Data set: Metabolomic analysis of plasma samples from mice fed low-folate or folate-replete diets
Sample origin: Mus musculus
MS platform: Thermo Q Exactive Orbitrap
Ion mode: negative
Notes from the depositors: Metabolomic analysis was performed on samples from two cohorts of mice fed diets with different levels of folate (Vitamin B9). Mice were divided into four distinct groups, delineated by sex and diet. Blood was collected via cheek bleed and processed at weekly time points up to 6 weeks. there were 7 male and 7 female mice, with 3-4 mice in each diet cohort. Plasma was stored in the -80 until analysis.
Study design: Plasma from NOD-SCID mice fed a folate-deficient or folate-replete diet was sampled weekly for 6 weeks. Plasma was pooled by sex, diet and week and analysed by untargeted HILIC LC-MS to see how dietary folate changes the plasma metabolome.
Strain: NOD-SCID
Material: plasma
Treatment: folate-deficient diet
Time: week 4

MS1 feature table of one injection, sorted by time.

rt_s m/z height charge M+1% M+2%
655 167.002 1.9e4 - - -
656 361.008 1.1e5 - - -
656 258.904 4.1e4 - - -
656 133.008 3.7e4 - - -
656 467.092 3.4e4 - - -
656 309.081 3.2e4 - - -
656 397.866 3.1e4 - - -
656 236.930 3.0e4 - - -
656 299.016 2.7e4 - - -
656 190.036 1.9e4 - - -
657 196.929 1.3e5 - - -
657 163.025 7.0e4 - - -
657 283.030 6.0e4 - - -
657 277.034 3.7e4 - - -
657 360.012 2.7e4 - - -
657 168.991 2.1e4 - - -
657 254.929 2.0e4 - - -
659 176.936 8.3e4 - - -
659 105.020 6.6e4 - - -
659 384.958 4.2e4 - - -
659 336.889 3.8e4 - - -
659 220.900 3.5e4 - - -
659 380.871 2.4e4 - - -
659 480.829 2.3e4 - - -
659 259.914 2.3e4 - - -
659 111.045 1.9e4 - - -
659 234.885 1.8e4 - - -
660 254.914 9.5e4 - - -
660 194.947 8.0e4 - - -
660 286.014 5.9e4 - - -
660 214.940 5.7e4 - - -
660 462.935 4.4e4 - - -
660 156.937 2.9e4 - - -
660 338.871 2.9e4 - - -
660 300.904 2.6e4 - - -
660 174.919 2.3e4 - - -
660 232.903 2.0e4 - - -
660 254.104 1.8e4 - - -
660 121.066 1.8e4 - - -
660 151.052 1.8e4 - - -
660 258.892 1.8e4 - - -
661 216.929 1.7e5 - - -
661 392.944 1.3e5 1 27 -
661 313.970 1.3e5 - - -
661 235.914 1.2e5 - - -
661 158.944 1.0e5 - - -
661 260.911 8.3e4 - - -
661 71.014 6.9e4 - - -
661 175.947 6.5e4 - - -
661 391.947 4.4e4 - - -
661 136.962 4.2e4 - - -
661 470.921 3.7e4 - - -
661 334.874 2.8e4 - - -
661 270.935 2.5e4 - - -
661 121.041 2.4e4 - - -
662 338.888 9.7e4 1 17 -
662 192.920 4.6e4 - - -
662 237.988 4.6e4 - - -
662 218.911 3.9e4 - - -
662 238.911 3.7e4 - - -
662 376.856 2.6e4 - - -
662 72.993 2.2e4 - - -
663 236.904 6.2e4 - - -
663 296.878 3.0e4 - - -
663 458.846 2.3e4 - - -
663 138.988 2.2e4 - - -
663 119.035 2.0e4 - - -
663 149.061 2.0e4 - - -
665 308.058 1.4e5 - - -
665 253.924 9.2e4 - - -
665 198.918 7.9e4 - - -
665 276.896 6.8e4 - - -
665 136.950 5.2e4 - - -
665 298.878 4.6e4 - - -
665 274.907 4.5e4 - - -
665 260.893 4.5e4 - - -
665 314.881 3.6e4 - - -
665 428.017 2.4e4 - - -
665 296.889 2.4e4 - - -
666 118.952 8.9e4 - - -
666 256.896 7.3e4 - - -
666 424.050 5.7e4 - - -
666 486.857 5.0e4 - - -
666 504.868 3.8e4 - - -
666 209.031 2.5e4 - - -
666 396.855 2.4e4 - - -
666 207.103 1.9e4 - - -
667 294.881 2.0e5 - - -
667 390.869 2.0e5 1 21 -
667 372.858 1.4e5 1 21 19
667 313.891 1.3e5 - - -
667 194.869 1.2e5 - - -
667 408.880 1.0e5 1 22 -
667 254.921 7.6e4 - - -
667 348.913 6.4e4 - - -
667 426.891 4.2e4 - - -
667 468.847 3.4e4 - - -
667 416.866 2.9e4 - - -
667 419.012 2.9e4 - - -
667 450.836 2.7e4 - - -
667 534.810 2.5e4 - - -
667 178.919 2.4e4 - - -
667 278.878 2.4e4 - - -
667 176.952 2.3e4 - - -
667 135.971 1.9e4 - - -
668 236.911 9.0e4 - - -
668 314.888 8.5e4 - - -
668 152.928 4.3e4 - - -
668 307.996 3.8e4 - - -
668 295.881 3.3e4 - - -
668 356.863 2.6e4 - - -
668 197.013 2.4e4 - - -
668 200.174 2.2e4 - - -
668 380.907 2.1e4 - - -
669 360.870 5.0e4 - - -
669 176.942 4.4e4 - - -
669 245.067 2.4e4 - - -
669 432.825 2.2e4 - - -
669 253.218 2.0e4 - - -
669 200.987 1.9e4 - - -
669 465.306 1.9e4 - - -
669 552.821 1.8e4 - - -
670 396.866 1.0e5 - - -
670 438.848 4.9e4 - - -
670 356.899 4.6e4 - - -
670 311.170 2.7e4 - - -
670 173.082 2.6e4 - - -
670 125.061 2.6e4 - - -
670 400.863 2.6e4 - - -
670 203.068 2.5e4 - - -
670 316.888 2.4e4 - - -
670 335.158 2.3e4 - - -
670 415.877 2.2e4 - - -
670 259.083 2.1e4 - - -
670 314.898 2.0e4 - - -
670 380.863 2.0e4 - - -
670 410.877 2.0e4 - - -
672 421.067 4.6e4 - - -
672 200.944 3.9e4 - - -
672 475.843 3.9e4 - - -
672 392.866 3.4e4 - - -
672 386.036 2.0e4 - - -
673 307.152 5.8e4 - - -
673 313.932 5.3e4 - - -
673 430.837 4.5e4 - - -
673 199.062 2.1e4 - - -
673 245.104 1.8e4 - - -
674 288.910 4.2e4 - - -
674 200.901 2.7e4 - - -
674 141.003 2.2e4 - - -
674 209.935 2.2e4 - - -
675 467.142 6.9e4 - - -
675 264.909 2.9e4 - - -
675 456.859 1.8e4 - - -
676 261.008 5.1e4 - - -
676 172.954 3.1e4 - - -
678 203.104 3.7e4 - - -
678 278.921 3.5e4 - - -
678 413.881 1.9e4 - - -
678 185.869 1.8e4 - - -
679 229.047 3.1e4 - - -
679 198.937 2.2e4 - - -
679 239.004 1.9e4 - - -
679 347.989 1.9e4 - - -
680 207.015 2.1e5 - - -
680 228.997 4.9e4 - - -
680 343.065 3.6e4 - - -
680 232.131 2.7e4 - - -
680 182.997 2.2e4 - - -
680 138.988 2.0e4 - - -
680 242.104 2.0e4 - - -
681 224.916 9.0e4 - - -
681 152.987 7.1e4 - - -
681 388.967 3.4e4 - - -
681 150.002 2.0e4 - - -
681 461.161 2.0e4 - - -
682 189.052 5.4e4 - - -
682 310.989 3.7e4 - - -
682 224.093 2.6e4 - - -
682 412.075 2.0e4 - - -
682 197.082 1.9e4 - - -
684 342.136 2.4e4 - - -
684 317.100 2.1e4 - - -
684 157.012 2.0e4 - - -
684 203.093 1.9e4 - - -
684 121.041 1.9e4 - - -
685 312.900 5.0e4 - - -
685 403.148 2.0e4 - - -
686 286.913 9.1e4 - - -
686 176.021 2.3e4 - - -
686 104.036 2.1e4 - - -
686 181.062 2.0e4 - - -
686 468.144 2.0e4 - - -
687 201.136 4.6e4 - - -
687 261.099 1.9e4 - - -
688 208.935 1.5e5 - - -
688 205.072 2.3e4 - - -
688 280.237 2.2e4 - - -
688 282.253 2.0e4 - - -
691 259.023 1.0e5 - - -
691 293.892 8.2e4 - - -
691 219.136 2.1e4 - - -
691 359.882 1.8e4 - - -
691 121.066 1.8e4 - - -
692 428.086 1.6e5 1 44 -
692 380.907 2.8e4 - - -
692 141.056 2.3e4 - - -
693 447.064 8.8e4 - - -
693 469.046 5.2e4 - - -
693 432.093 3.0e4 - - -
694 303.084 4.5e4 - - -
694 203.057 4.0e4 - - -
694 226.109 2.0e4 - - -
696 184.986 3.1e4 - - -
696 285.074 2.7e4 - - -
696 450.067 2.6e4 - - -
698 275.089 6.0e4 - - -
698 177.041 1.9e4 - - -
699 368.060 1.8e5 1 12 11
700 302.148 9.4e4 - - -
700 390.042 2.7e4 - - -
700 324.130 1.9e4 - - -
700 164.984 1.8e4 - - -
702 125.900 1.8e5 - - -
702 296.124 4.1e4 - - -
702 90.019 2.5e4 - - -
703 381.204 2.9e4 - - -
703 296.889 2.4e4 - - -
704 351.058 1.4e5 1 14 -
704 398.874 3.4e4 - - -
704 319.900 2.0e4 - - -
705 78.959 1.3e5 - - -
705 328.156 2.4e4 - - -
705 763.566 2.1e4 - - -
706 206.950 5.5e4 - - -
706 282.253 2.4e4 - - -
706 118.999 2.2e4 - - -
706 252.984 2.1e4 - - -
708 260.125 3.7e4 - - -
708 414.847 2.2e4 - - -
710 235.122 2.6e4 - - -
710 178.935 2.2e4 - - -
710 269.104 2.1e4 - - -
711 146.046 3.7e4 - - -
711 176.930 2.4e4 - - -
711 299.914 2.4e4 - - -
712 359.881 2.2e4 - - -
712 241.072 2.0e4 - - -
714 94.978 3.2e4 - - -
714 216.923 2.5e4 - - -
715 252.979 4.0e4 - - -
715 310.879 2.5e4 - - -
715 121.041 1.8e4 - - -
716 310.130 3.9e4 - - -
716 79.957 3.5e4 - - -
716 386.183 2.3e4 - - -
716 205.973 2.3e4 - - -
716 360.889 1.8e4 - - -
716 200.969 1.8e4 - - -
717 357.885 2.6e4 - - -
717 239.093 2.3e4 - - -
717 440.873 2.2e4 - - -
718 290.030 2.7e4 - - -
718 458.841 2.3e4 - - -
718 125.025 2.2e4 - - -
720 136.008 3.7e4 - - -
720 221.952 2.8e4 - - -
720 436.859 2.6e4 - - -
720 277.932 2.3e4 - - -
720 210.914 2.0e4 - - -
721 312.012 3.9e4 - - -
721 168.982 2.4e4 - - -
721 279.907 2.3e4 - - -
721 321.896 1.9e4 - - -
721 234.159 1.9e4 - - -
721 219.940 1.8e4 - - -
722 308.073 3.2e4 - - -
722 254.907 3.0e4 - - -
722 194.119 2.4e4 - - -
722 184.968 2.4e4 - - -
722 250.037 2.1e4 - - -
722 260.929 2.0e4 - - -
722 269.213 1.8e4 - - -
722 243.024 1.8e4 - - -
723 380.863 4.0e4 - - -
723 145.099 3.1e4 - - -
723 639.137 2.9e4 - - -
723 614.152 2.6e4 - - -
723 305.070 2.5e4 - - -
723 187.098 2.2e4 - - -
724 617.156 1.2e5 1 26 14
724 611.148 1.2e5 1 28 -
724 117.056 2.2e4 - - -
724 107.050 1.9e4 - - -
724 655.110 1.9e4 - - -
725 210.932 7.3e4 - - -
725 633.130 3.1e4 - - -
725 277.145 2.9e4 - - -
725 372.867 2.0e4 - - -
725 377.984 1.9e4 - - -
725 191.057 1.8e4 - - -
727 172.951 2.3e4 - - -
727 272.019 1.8e4 - - -
728 210.973 6.5e4 - - -
728 289.950 2.2e4 - - -
729 244.906 4.9e4 - - -
729 250.948 4.2e4 - - -
729 270.939 2.9e4 - - -
730 288.950 1.7e5 - - -
730 234.922 8.6e4 - - -
730 358.881 8.6e4 - - -
730 340.932 4.8e4 - - -
730 287.954 4.1e4 - - -
730 420.856 2.6e4 - - -
730 138.988 2.5e4 - - -
730 554.125 2.0e4 - - -
730 195.940 2.0e4 - - -
730 209.977 2.0e4 - - -
732 151.052 1.8e4 - - -
732 219.187 1.8e4 - - -
733 234.062 2.1e4 - - -
734 406.903 1.2e5 1 20 -
734 366.928 5.3e4 - - -
734 484.881 4.6e4 - - -
734 475.843 3.3e4 - - -
734 373.040 3.2e4 - - -
734 444.905 1.8e4 - - -
735 258.894 6.1e4 - - -
735 200.987 5.2e4 - - -
735 334.864 4.7e4 - - -
735 229.003 2.8e4 - - -
735 247.058 2.5e4 - - -
735 419.012 2.2e4 - - -
735 219.052 2.0e4 - - -
735 461.160 1.9e4 - - -
735 150.002 1.9e4 - - -
735 158.010 1.9e4 - - -
735 279.164 1.8e4 - - -
735 388.893 1.8e4 - - -
736 260.874 2.1e5 - - -
736 426.881 1.4e5 - - -
736 134.865 1.2e5 - - -
736 236.912 9.4e4 - - -
736 271.925 4.5e4 - - -
736 272.922 3.6e4 - - -
736 456.849 3.2e4 - - -
736 378.871 3.2e4 - - -
736 172.971 2.6e4 - - -
736 264.899 2.4e4 - - -
738 158.935 2.0e5 - - -
738 107.934 1.1e5 - - -
738 136.940 8.1e4 - - -
738 408.870 7.5e4 - - -
738 276.848 7.4e4 - - -
738 452.877 5.3e4 - - -
738 336.870 4.9e4 - - -
738 242.905 3.0e4 - - -
738 96.955 2.7e4 - - -
738 136.953 2.4e4 - - -
738 97.030 2.3e4 - - -
738 430.865 2.1e4 - - -
739 308.049 1.7e5 - - -
739 176.934 1.5e5 - - -
739 356.889 1.1e5 - - -
739 216.919 6.1e4 - - -
739 96.935 4.5e4 - - -
739 217.909 3.8e4 - - -
739 164.117 2.1e4 - - -
739 241.218 1.8e4 - - -
740 98.964 1.2e5 - - -
740 97.960 1.2e5 - - -
740 472.783 9.6e4 - - -
740 278.912 8.9e4 - - -
740 156.927 7.6e4 - - -
740 294.887 7.6e4 - - -
740 296.922 7.2e4 - - -
740 232.875 5.8e4 - - -
740 547.947 5.5e4 - - -
740 254.866 5.2e4 - - -
740 254.857 4.4e4 - - -
740 355.893 4.3e4 - - -
740 312.882 3.7e4 - - -
740 458.805 3.7e4 - - -
740 696.711 2.8e4 - - -
740 554.764 2.7e4 - - -
740 375.899 2.7e4 - - -
740 358.829 2.6e4 - - -
740 398.862 2.5e4 - - -
740 374.805 2.4e4 - - -
741 232.884 2.1e5 - - -
741 132.868 2.0e5 - - -
741 105.936 1.9e5 - - -
741 314.864 1.8e5 - - -
741 236.884 1.7e5 - - -
741 195.927 1.6e5 - - -
741 176.917 1.5e5 - - -
741 175.937 1.5e5 - - -
741 576.760 1.1e5 - - -
741 338.855 1.0e5 - - -
741 134.916 1.0e5 - - -
